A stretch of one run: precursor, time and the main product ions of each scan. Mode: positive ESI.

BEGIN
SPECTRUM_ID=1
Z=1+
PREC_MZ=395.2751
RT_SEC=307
mass	intensity
115.0505	4
118.8949	5
155.0820	4
202.8361	4
317.2103	4
319.2180	6
321.2382	14
324.3259	55
335.2187	6
363.2135	7
377.2685	100
377.3168	32
378.2705	9
385.9254	4
END

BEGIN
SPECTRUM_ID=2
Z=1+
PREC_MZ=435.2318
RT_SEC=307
mass	intensity
169.0758	6
207.0988	15
221.1146	21
237.1094	76
251.1250	44
309.1307	10
317.2082	100
318.2115	6
323.1461	29
335.2204	6
377.2291	11
399.3269	14
417.3367	31
417.3774	28
END

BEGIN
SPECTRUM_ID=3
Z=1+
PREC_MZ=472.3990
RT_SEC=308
mass	intensity
198.1486	19
216.1591	100
217.1624	6
282.2788	6
300.2892	10
436.3775	3
437.3394	2
454.3890	23
455.3370	2
455.3977	5
END

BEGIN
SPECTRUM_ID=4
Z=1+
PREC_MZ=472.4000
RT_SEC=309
mass	intensity
198.1488	18
216.1593	100
282.2789	5
300.2896	11
436.3781	3
454.3891	27
END

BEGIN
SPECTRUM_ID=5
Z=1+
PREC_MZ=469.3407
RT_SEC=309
mass	intensity
169.0758	100
317.2083	14
380.3884	4
397.4146	4
451.4617	10
452.4653	2
469.3419	78
END

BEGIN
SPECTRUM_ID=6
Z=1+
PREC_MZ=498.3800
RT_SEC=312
mass	intensity
236.1489	17
371.2186	2
408.4189	6
409.4226	38
410.4258	5
425.4461	5
426.4491	38
427.4529	4
480.3677	99
480.4958	100
481.4993	15
END

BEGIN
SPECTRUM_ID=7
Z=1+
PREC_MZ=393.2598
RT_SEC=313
mass	intensity
250.1776	22
251.1798	11
264.1931	9
269.1347	11
293.1718	22
309.1665	69
317.2079	23
319.2238	100
323.2359	8
333.2032	31
374.3021	8
375.1874	23
375.2516	67
375.3036	16
END

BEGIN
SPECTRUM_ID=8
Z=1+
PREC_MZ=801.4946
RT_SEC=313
mass	intensity
375.1995	2
419.2258	1
463.2522	3
479.2473	2
523.2733	2
551.3049	5
567.2999	3
595.3314	1
689.3738	2
729.4044	4
798.5006	1
799.4249	2
799.5770	2
801.4984	100
END

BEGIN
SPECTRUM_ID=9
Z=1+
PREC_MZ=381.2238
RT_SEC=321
mass	intensity
183.0985	2
221.1143	100
235.1299	57
END

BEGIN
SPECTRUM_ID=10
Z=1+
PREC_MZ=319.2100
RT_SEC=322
mass	intensity
83.8669	5
100.9889	6
262.2520	14
271.0514	6
282.2777	7
300.2883	21
317.2071	8
319.2142	100
END

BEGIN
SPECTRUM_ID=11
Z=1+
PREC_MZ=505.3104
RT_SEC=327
mass	intensity
211.0938	10
317.2081	100
318.2114	4
333.2033	3
335.2189	3
445.2709	3
460.2451	11
461.2481	3
487.2989	5
END

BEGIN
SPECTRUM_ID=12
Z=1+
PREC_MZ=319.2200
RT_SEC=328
mass	intensity
136.0605	2
191.1230	2
265.2525	3
273.2215	2
282.2787	32
283.2849	9
291.0662	3
300.1999	3
300.2893	100
301.1375	3
301.1807	4
301.2135	30
301.2927	31
END

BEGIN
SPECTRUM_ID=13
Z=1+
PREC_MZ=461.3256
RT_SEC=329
mass	intensity
195.0986	22
202.1434	9
203.1062	7
263.1036	6
317.2079	24
331.2233	83
332.1946	7
400.3771	6
407.2931	20
425.3038	56
442.3158	12
442.3880	24
443.3141	100
446.2414	8
END

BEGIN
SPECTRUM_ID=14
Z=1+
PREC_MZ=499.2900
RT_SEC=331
mass	intensity
326.2167	4
353.2083	5
354.2116	15
371.2187	34
372.2219	100
373.2247	8
409.4221	2
410.4260	7
426.4495	2
427.4525	7
481.4994	23
END

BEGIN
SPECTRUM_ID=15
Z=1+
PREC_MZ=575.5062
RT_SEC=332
mass	intensity
189.1631	11
239.2365	46
245.2262	31
263.2363	100
279.2310	45
297.1650	13
313.2722	15
317.2082	18
319.2621	75
375.2495	14
440.4097	28
501.4663	26
557.3442	27
557.4629	14
END

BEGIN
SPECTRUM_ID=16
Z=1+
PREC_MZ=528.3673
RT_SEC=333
mass	intensity
223.0573	7
272.1850	18
329.2077	12
393.3140	67
394.3172	100
397.2701	10
402.2318	8
413.2647	12
453.2961	13
471.3064	12
485.2797	7
497.3283	23
510.3296	7
511.3415	44
END

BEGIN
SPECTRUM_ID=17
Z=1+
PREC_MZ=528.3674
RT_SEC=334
mass	intensity
272.1832	4
329.2080	10
345.2014	5
373.2333	5
387.2478	4
393.3141	50
394.3176	100
397.2710	22
413.2642	8
453.2985	9
471.3065	9
497.3314	20
510.3267	9
511.3443	35
END

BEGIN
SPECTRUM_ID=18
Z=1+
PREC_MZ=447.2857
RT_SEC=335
mass	intensity
307.1301	100
308.1387	4
317.2087	4
321.1455	88
322.1529	6
335.2194	7
336.2229	3
361.1774	7
363.1926	4
377.2295	8
389.2071	5
417.2397	16
429.2752	28
432.2630	61
END

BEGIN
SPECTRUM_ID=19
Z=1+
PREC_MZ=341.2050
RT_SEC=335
mass	intensity
187.0341	15
201.0861	42
202.0943	12
217.0804	100
229.0807	53
229.1170	14
241.1171	11
257.1127	17
294.2764	7
298.2669	7
322.2691	9
323.1949	58
324.3246	8
341.2064	21
END

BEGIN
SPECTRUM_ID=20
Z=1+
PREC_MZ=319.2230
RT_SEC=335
mass	intensity
150.9847	3
206.0417	3
207.2445	3
213.2027	4
226.1736	3
235.1291	4
244.7902	4
282.2780	35
283.2801	9
300.2887	100
301.2158	21
301.2910	25
314.8645	3
END

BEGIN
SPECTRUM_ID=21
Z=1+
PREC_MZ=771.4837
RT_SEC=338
mass	intensity
331.1727	2
375.1988	1
419.2250	3
435.2202	1
463.2514	1
479.2466	2
507.2774	5
523.2723	3
551.3029	2
645.3458	4
685.3768	37
686.3820	1
699.3925	2
771.4866	100
END

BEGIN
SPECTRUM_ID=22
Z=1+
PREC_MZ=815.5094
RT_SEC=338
mass	intensity
287.1463	1
331.1730	1
375.1990	2
419.2252	1
463.2515	3
479.2463	1
523.2729	2
551.3040	6
567.2988	3
595.3296	1
689.3720	2
729.4035	26
743.4189	1
815.5126	100
END

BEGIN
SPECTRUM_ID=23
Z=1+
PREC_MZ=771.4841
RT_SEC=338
mass	intensity
287.1458	1
331.1721	2
375.1983	1
419.2246	3
435.2197	2
463.2504	1
479.2456	2
507.2769	6
523.2720	3
551.3032	2
645.3449	4
685.3761	30
699.3925	2
771.4853	100
END

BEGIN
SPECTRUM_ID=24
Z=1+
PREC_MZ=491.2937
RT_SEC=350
mass	intensity
241.1045	20
265.1410	27
317.2083	37
318.2119	69
335.2189	16
339.1927	40
350.2109	15
365.2344	26
378.2372	47
379.1725	98
383.1826	100
431.2773	29
473.3179	16
491.2912	44
END

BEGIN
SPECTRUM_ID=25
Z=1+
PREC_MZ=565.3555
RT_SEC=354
mass	intensity
199.0936	7
220.0576	12
271.1508	8
287.1458	15
303.1414	4
350.2660	10
368.2766	27
419.2760	100
425.2124	26
437.2488	6
465.2429	17
477.2834	8
546.3562	7
547.3583	29
END

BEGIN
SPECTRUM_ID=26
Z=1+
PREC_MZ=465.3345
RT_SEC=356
mass	intensity
244.1757	2
282.1494	2
317.2092	3
337.2135	100
338.1653	5
355.2200	3
355.2546	10
356.2199	6
356.2557	5
421.2717	2
446.2777	4
447.2890	35
END

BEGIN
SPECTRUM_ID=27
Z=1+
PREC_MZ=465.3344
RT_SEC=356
mass	intensity
243.1715	22
244.1751	20
312.1668	5
337.2131	100
338.1667	5
339.1945	6
340.1959	17
354.2166	4
355.2194	33
356.2254	43
357.2332	7
436.2918	6
446.2765	6
447.2872	77
END

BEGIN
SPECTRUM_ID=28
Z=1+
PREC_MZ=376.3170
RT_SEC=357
mass	intensity
157.1002	20
209.1319	20
211.1477	12
221.1337	11
223.1487	22
225.1626	19
249.1634	100
250.1679	42
251.1794	67
252.1826	20
291.2107	14
305.2265	12
358.3077	53
376.3210	28
END

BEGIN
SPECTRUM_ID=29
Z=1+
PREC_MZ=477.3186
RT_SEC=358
mass	intensity
199.0938	18
215.0885	12
243.1200	6
317.1538	6
335.2188	89
337.1617	100
369.2028	12
377.1924	16
399.2870	6
417.2985	26
445.2707	12
458.3300	4
459.3039	8
477.3179	92
END

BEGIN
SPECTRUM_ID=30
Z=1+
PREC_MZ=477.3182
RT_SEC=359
mass	intensity
199.0940	8
215.0887	4
317.1542	15
335.2191	39
336.2320	31
337.1620	52
337.2350	5
351.2545	4
365.1565	3
369.2033	100
377.1932	9
417.2982	10
459.2893	5
477.3192	50
END

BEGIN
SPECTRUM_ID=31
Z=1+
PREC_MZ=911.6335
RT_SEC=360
mass	intensity
333.2009	10
467.3134	44
543.3997	7
613.4774	8
615.4922	8
627.4588	24
629.4720	9
655.4905	47
785.6221	9
799.6428	100
837.3791	10
883.4272	27
884.4340	12
893.5490	4
END

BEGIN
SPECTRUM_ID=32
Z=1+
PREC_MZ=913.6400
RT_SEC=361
mass	intensity
467.3131	58
468.3161	100
469.3193	65
615.4941	8
628.4580	8
629.4728	6
655.4901	8
656.4970	14
657.5041	17
783.6125	7
786.6340	4
800.6445	32
801.6514	12
895.5679	8
END

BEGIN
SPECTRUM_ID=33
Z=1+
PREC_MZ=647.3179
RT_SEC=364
mass	intensity
335.2192	4
351.2144	2
353.2297	4
405.1707	2
417.1698	5
457.2010	8
475.2114	100
487.3402	2
529.2222	6
547.2327	41
573.3761	3
611.3002	7
629.3106	59
629.4323	9
END

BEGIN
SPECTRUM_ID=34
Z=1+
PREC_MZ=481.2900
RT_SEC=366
mass	intensity
325.2136	3
326.2170	6
353.2087	7
354.2120	23
355.2239	34
371.2191	33
372.2223	100
373.2251	8
END

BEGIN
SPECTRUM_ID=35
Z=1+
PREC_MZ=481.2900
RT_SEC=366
mass	intensity
326.2171	4
353.2081	6
354.2119	18
355.2238	40
371.2188	32
372.2221	100
373.2250	12
463.2802	7
END

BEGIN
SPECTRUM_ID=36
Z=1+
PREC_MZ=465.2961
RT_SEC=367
mass	intensity
272.1016	10
337.2133	9
339.1917	5
353.2067	6
354.2127	13
355.2234	31
356.2271	11
405.2361	11
421.3139	6
423.2863	5
437.3023	6
446.2740	100
447.2882	88
448.2910	8
END

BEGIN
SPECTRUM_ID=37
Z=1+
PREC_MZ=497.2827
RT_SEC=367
mass	intensity
356.2365	6
370.2064	7
371.2601	11
408.4193	39
409.4226	12
425.4460	44
426.4492	12
463.2812	44
464.2844	11
467.2749	7
479.2606	8
479.4926	100
480.2842	16
480.4958	33
END

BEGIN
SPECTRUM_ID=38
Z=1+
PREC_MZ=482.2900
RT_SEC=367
mass	intensity
353.2083	3
354.2153	3
355.2237	100
356.2271	15
373.2301	3
445.2704	3
463.2809	50
464.2845	27
482.2947	17
END

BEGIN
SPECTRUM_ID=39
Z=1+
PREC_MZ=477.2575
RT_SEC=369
mass	intensity
257.0784	48
293.1878	14
325.1403	27
335.2187	100
415.2238	25
417.2405	23
417.2969	19
431.2161	23
445.2313	41
446.2422	51
447.2117	29
447.2589	57
449.2644	24
462.2365	62
END

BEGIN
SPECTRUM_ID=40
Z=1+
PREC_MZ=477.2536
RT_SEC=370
mass	intensity
257.0778	12
318.2112	15
323.1971	12
325.1042	20
335.2187	81
337.1043	35
351.1210	11
351.1914	19
352.1279	17
369.2030	100
417.2964	15
446.2417	13
447.2570	13
462.2360	17
END

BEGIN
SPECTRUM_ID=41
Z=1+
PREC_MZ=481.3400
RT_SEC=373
mass	intensity
353.2078	38
354.2115	100
355.2210	33
370.2078	3
371.2182	19
372.2220	50
373.2256	9
436.2900	2
437.3019	4
463.2708	13
463.3340	3
END

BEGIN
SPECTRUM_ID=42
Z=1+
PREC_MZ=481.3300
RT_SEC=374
mass	intensity
326.2174	3
352.2000	3
353.2071	30
354.2117	69
355.2222	20
370.2083	5
371.2182	39
372.2221	100
373.2259	12
411.2878	2
436.2901	7
437.3030	3
463.2788	5
463.3256	13
END

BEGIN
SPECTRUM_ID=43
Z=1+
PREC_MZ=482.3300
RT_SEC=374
mass	intensity
353.2074	9
354.2110	16
355.2227	85
356.2265	24
371.2164	8
372.2208	14
373.2294	45
374.2346	12
411.2148	4
421.3069	3
437.3021	4
453.2948	4
463.3203	100
464.3263	23
END

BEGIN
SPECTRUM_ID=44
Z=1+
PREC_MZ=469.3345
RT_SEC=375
mass	intensity
343.2241	100
407.2920	3
409.2671	3
424.2802	2
425.3031	13
450.3061	4
451.3216	22
END

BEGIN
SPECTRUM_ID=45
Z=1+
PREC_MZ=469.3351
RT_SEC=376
mass	intensity
327.2291	2
343.2237	100
359.2183	2
360.2224	3
408.2946	2
409.2678	2
425.3040	9
450.3057	23
451.3212	27
451.4603	2
END

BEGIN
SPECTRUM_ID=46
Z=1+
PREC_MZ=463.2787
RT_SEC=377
mass	intensity
195.0987	6
319.1302	13
320.1372	9
333.2399	7
338.1461	4
352.2255	5
353.2074	18
354.2127	41
355.2238	73
417.2761	12
421.2721	7
435.2906	10
445.2705	100
445.3206	6
END

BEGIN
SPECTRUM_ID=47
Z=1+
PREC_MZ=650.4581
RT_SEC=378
mass	intensity
547.4011	7
548.3878	3
562.3463	4
562.4364	5
563.3928	100
564.3961	25
591.3873	10
592.3929	5
END

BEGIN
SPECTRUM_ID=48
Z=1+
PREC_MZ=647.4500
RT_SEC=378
mass	intensity
335.2191	44
351.2141	17
353.2296	32
431.2921	16
445.3286	90
475.3401	13
487.3396	16
501.3607	12
519.3292	25
532.3396	100
533.3430	66
559.3604	15
628.4323	14
629.4402	88
END

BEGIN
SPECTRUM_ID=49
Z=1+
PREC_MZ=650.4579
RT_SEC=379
mass	intensity
547.3976	9
548.4003	5
563.3917	100
564.3948	52
591.3862	14
592.3899	8
END

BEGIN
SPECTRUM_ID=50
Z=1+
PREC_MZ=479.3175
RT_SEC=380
mass	intensity
257.1145	11
337.1403	4
338.1445	9
352.1604	5
353.2081	100
369.2028	7
371.2186	14
408.4186	4
432.2578	8
446.2727	8
447.2867	57
451.3207	9
460.2896	8
461.3058	26
END

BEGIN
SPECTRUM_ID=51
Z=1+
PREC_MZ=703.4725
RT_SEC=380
mass	intensity
335.2196	19
391.2461	21
407.2416	9
534.3536	18
563.3567	15
573.3787	13
574.3853	16
591.3882	27
593.3669	28
603.3876	11
615.3875	100
629.4023	8
685.4662	79
686.4727	16
END

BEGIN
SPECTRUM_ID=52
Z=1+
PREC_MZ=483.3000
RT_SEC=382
mass	intensity
355.2240	33
356.2271	100
357.2299	10
483.2981	3
END

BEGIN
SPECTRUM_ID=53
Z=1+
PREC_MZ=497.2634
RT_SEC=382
mass	intensity
357.2039	38
371.1973	100
408.4192	32
409.4235	11
413.3018	65
425.4471	34
426.4485	8
437.2985	14
450.3063	18
478.3495	13
479.2739	16
479.3472	37
479.4927	77
480.4975	27
END

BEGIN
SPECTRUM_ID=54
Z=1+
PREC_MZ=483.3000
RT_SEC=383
mass	intensity
355.2237	34
356.2269	100
357.2298	15
END

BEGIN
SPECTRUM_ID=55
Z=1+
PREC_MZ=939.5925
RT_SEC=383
mass	intensity
335.2190	18
641.5113	12
643.5270	9
655.4903	100
656.4944	32
657.5056	38
658.5092	12
799.6415	18
800.6462	7
809.6267	5
811.6421	16
812.6409	5
921.7548	16
922.7589	4
END

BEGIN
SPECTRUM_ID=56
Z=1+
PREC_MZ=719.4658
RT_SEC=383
mass	intensity
463.2665	7
487.2656	25
501.2815	9
519.2903	7
557.3439	14
559.3594	37
573.3762	12
575.3545	38
589.3760	12
591.3477	8
601.3700	7
613.3701	7
631.3802	100
701.4590	32
END

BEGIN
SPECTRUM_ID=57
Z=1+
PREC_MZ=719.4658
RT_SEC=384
mass	intensity
351.2138	14
463.2673	22
547.3621	17
560.3629	14
576.3585	22
589.3494	15
590.3596	15
592.3516	18
593.3666	15
622.4881	19
631.3810	58
632.3843	100
701.4611	58
702.4636	74
END

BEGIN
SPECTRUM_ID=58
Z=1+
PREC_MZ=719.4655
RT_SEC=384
mass	intensity
447.2724	13
487.2662	18
519.2922	17
547.3602	10
557.3445	12
559.3601	31
575.3550	35
589.3733	23
591.3486	12
593.3660	10
607.3817	21
613.3709	10
631.3809	100
701.4598	44
END

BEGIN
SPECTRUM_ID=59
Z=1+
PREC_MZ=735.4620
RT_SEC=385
mass	intensity
411.2346	8
423.2337	5
435.2345	7
535.2863	15
545.3431	8
547.3598	15
557.3430	6
563.3541	27
575.3528	19
589.3696	6
601.5182	5
623.4998	100
647.3597	18
717.4506	7
END

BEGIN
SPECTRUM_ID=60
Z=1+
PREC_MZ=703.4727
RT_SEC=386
mass	intensity
335.2192	40
391.2455	43
559.3607	32
560.3643	24
563.3557	37
573.3773	30
574.3834	55
575.3536	45
589.3712	22
603.3870	37
615.3867	100
616.3900	76
685.4653	79
686.4692	76
END

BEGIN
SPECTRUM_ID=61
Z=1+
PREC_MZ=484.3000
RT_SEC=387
mass	intensity
355.2238	19
356.2271	58
357.2299	100
358.2328	23
465.2922	2
END

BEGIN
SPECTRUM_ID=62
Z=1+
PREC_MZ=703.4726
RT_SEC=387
mass	intensity
335.2191	55
391.2453	57
563.3555	67
574.3845	26
575.3538	88
576.3586	37
577.3710	30
589.3708	34
592.3906	24
603.3865	53
615.3862	81
616.3895	81
685.4653	87
686.4688	100
END

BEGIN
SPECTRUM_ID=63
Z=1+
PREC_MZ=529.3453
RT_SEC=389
mass	intensity
371.2253	2
371.2520	2
377.2284	2
379.2603	23
381.2395	3
387.2509	3
395.2550	3
397.2709	100
413.2669	10
416.3130	16
421.2709	3
437.2989	3
439.2816	20
455.3165	6
END

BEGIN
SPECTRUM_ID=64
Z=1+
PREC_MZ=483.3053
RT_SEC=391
mass	intensity
357.2392	100
358.2425	15
END

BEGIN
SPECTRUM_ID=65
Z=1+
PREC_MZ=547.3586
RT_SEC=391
mass	intensity
193.0838	6
211.0935	100
267.1197	60
303.2282	5
335.2179	5
337.2743	18
359.2548	13
375.2504	9
377.2654	79
409.2516	5
474.2816	8
528.3066	23
529.3518	42
547.3572	22
END

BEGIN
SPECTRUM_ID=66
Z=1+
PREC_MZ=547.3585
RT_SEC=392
mass	intensity
195.0993	12
211.0917	12
267.1205	5
319.2256	5
359.2567	4
375.2507	10
377.2664	41
409.2610	4
437.2902	6
474.2828	100
487.2822	4
501.3575	6
529.3502	20
547.3575	6
END

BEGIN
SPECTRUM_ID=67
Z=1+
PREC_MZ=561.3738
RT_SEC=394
mass	intensity
223.0953	4
225.1093	100
281.1354	63
317.2094	3
333.2035	3
337.2723	7
359.2562	5
377.2680	8
475.2905	6
511.3145	10
517.3527	6
542.4019	3
543.3658	10
561.3759	56
END

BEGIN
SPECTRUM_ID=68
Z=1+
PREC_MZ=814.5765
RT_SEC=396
mass	intensity
711.5178	10
727.5114	100
728.5151	19
755.5065	11
756.5098	3
END

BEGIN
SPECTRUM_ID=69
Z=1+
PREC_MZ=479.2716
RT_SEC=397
mass	intensity
355.2234	100
356.2268	15
461.2542	3
END

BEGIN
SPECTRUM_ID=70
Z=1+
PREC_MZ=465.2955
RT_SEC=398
mass	intensity
355.2235	68
356.2268	100
357.2302	12
447.2857	17
END

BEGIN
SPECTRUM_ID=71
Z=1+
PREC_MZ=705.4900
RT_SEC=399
mass	intensity
335.2187	20
379.1721	14
391.2452	19
463.2653	28
533.3436	23
551.3549	15
561.3760	28
563.3549	22
575.3522	85
589.3702	31
616.3897	46
617.3936	95
686.4683	28
687.4777	100
END

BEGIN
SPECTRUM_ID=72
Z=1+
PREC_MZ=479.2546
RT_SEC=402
mass	intensity
161.0573	7
162.0639	7
163.0728	28
339.2287	100
340.2381	8
341.2448	48
355.2236	12
371.2249	10
408.4211	8
409.4229	17
418.3014	6
419.3109	13
461.3006	20
462.2765	10
END

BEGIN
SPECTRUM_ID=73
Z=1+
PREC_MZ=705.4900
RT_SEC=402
mass	intensity
335.2196	5
391.2466	5
563.3560	6
575.3555	100
576.3554	7
577.3642	7
593.4032	11
616.3901	8
617.3940	16
644.4221	21
645.4254	9
669.4661	6
686.4694	13
687.4794	34
END

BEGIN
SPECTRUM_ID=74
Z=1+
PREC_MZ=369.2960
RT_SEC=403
mass	intensity
99.8809	6
144.0800	6
213.1089	7
218.2147	6
277.2171	6
279.0835	6
351.2133	7
369.2967	100
END

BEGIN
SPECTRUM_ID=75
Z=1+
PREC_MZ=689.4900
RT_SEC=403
mass	intensity
335.2193	13
353.2297	9
391.2455	14
392.2490	10
558.3856	8
559.3936	7
562.3797	7
575.3939	6
576.3962	10
588.3954	9
632.4581	10
670.4741	13
671.4825	17
689.4946	100
END

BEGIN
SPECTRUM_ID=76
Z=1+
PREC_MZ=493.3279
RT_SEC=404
mass	intensity
183.0777	6
197.0933	8
347.1977	23
353.2081	45
375.2289	21
377.2656	88
381.1879	6
385.2342	7
403.2609	5
418.2839	37
433.2655	6
461.3060	7
463.3184	100
481.3285	6
END

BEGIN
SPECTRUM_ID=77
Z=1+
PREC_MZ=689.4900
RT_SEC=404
mass	intensity
335.2185	20
353.2292	13
391.2447	20
392.2482	12
409.2550	8
549.3728	8
575.3939	7
588.3947	7
589.4046	10
601.3975	8
632.4566	18
670.4727	13
671.4804	28
689.4938	100
END

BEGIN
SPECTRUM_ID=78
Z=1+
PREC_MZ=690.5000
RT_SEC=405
mass	intensity
335.2191	10
337.2357	3
353.2296	32
354.2331	5
391.2453	8
392.2488	3
409.2559	20
410.2593	4
531.3657	3
549.3754	5
589.4071	8
671.4855	13
672.4891	4
690.4989	100
END

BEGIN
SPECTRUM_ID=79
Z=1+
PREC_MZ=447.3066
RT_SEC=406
mass	intensity
165.0518	100
183.0621	9
305.2444	11
331.2238	20
338.2244	2
339.2294	8
428.3304	2
429.2787	4
END

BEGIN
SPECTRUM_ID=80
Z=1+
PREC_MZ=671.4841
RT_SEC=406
mass	intensity
301.2141	14
319.2245	58
375.2508	100
376.2546	8
391.2826	17
415.2822	35
416.2850	4
499.3409	4
559.3986	82
560.4012	8
571.3986	9
595.4349	5
653.4767	45
654.4822	5
END

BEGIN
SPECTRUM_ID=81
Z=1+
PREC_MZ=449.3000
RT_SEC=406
mass	intensity
165.0520	5
199.0935	10
215.0887	8
249.1457	4
333.2372	7
337.1617	50
339.2283	55
340.2329	25
341.2432	17
349.2343	100
350.2415	7
389.2664	12
389.3047	7
431.2868	8
END

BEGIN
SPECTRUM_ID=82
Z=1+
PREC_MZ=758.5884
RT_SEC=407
mass	intensity
655.5285	2
671.5221	100
672.5253	26
684.5533	9
END

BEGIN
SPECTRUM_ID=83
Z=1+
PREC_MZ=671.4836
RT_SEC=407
mass	intensity
301.2134	12
319.2238	57
320.2279	4
369.3001	3
375.2499	100
376.2533	8
391.2815	23
393.2996	5
415.2813	46
416.2845	4
547.3596	5
559.3976	28
571.3956	3
653.4749	24
END

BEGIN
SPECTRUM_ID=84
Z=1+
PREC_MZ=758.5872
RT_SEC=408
mass	intensity
655.5274	2
671.5212	100
672.5245	16
684.5526	8
END

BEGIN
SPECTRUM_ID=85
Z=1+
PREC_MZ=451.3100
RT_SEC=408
mass	intensity
283.1672	5
326.1848	4
337.1628	5
338.1651	12
339.2283	10
340.2317	23
341.2410	6
342.2492	8
349.2354	5
350.2370	16
390.3031	7
423.3237	19
432.2964	13
433.3073	100
END

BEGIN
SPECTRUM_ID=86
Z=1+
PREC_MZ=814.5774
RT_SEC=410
mass	intensity
645.4567	11
646.4603	7
685.4882	18
686.4917	11
709.5012	12
710.5050	9
711.5164	8
726.4908	47
727.5054	100
728.5137	42
755.5045	9
756.5089	5
796.5698	4
797.5739	8
END

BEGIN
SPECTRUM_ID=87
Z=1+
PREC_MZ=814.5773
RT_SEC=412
mass	intensity
615.4243	4
645.4577	6
646.4617	5
685.4889	26
686.4924	13
709.5019	8
710.5057	8
711.5169	7
726.4918	30
727.5070	100
728.5151	42
755.5057	11
756.5093	6
797.5762	8
END

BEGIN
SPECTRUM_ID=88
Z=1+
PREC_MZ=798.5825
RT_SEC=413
mass	intensity
695.5233	11
696.5258	3
711.5169	100
712.5203	29
739.5115	18
740.5161	7
END

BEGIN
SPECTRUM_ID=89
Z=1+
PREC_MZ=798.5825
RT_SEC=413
mass	intensity
695.5250	10
696.5223	4
710.4543	4
710.5823	3
711.5182	100
712.5202	37
739.5084	18
740.5296	11
741.5187	2
END

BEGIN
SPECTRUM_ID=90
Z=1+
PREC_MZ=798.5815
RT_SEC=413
mass	intensity
695.5228	12
696.5259	3
711.5165	100
712.5198	30
739.5109	19
740.5164	8
END

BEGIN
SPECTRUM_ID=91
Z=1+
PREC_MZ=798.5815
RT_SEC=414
mass	intensity
695.5245	11
696.5240	5
710.4510	2
710.5763	2
711.5178	100
712.5201	41
739.5094	19
740.5250	11
END

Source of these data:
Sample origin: Aspergillus sp. 3G and Phellinus noxius
Instrument: LTQ Orbitrap Elite
Preparation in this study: Coculture extract analysed by LC-MS/MS on an LTQ Orbitrap Elite in positive mode.
Study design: Aspergillus strain 3G was cocultured with the wood-rotting fungus Phellinus noxius and the extract was analysed by LC-MS/MS. The dataset supports molecular networking, with fellutamides as a keyword of interest.
Treatment: co-culture with Phellinus noxius
Method: positive mode, LTQ Orbitrap Elite
Strain: 3G
Title: Aspergillus 3G cocultured with Phellinus noxius
Keywords: Aspergillus, Phellinus, fellutamides
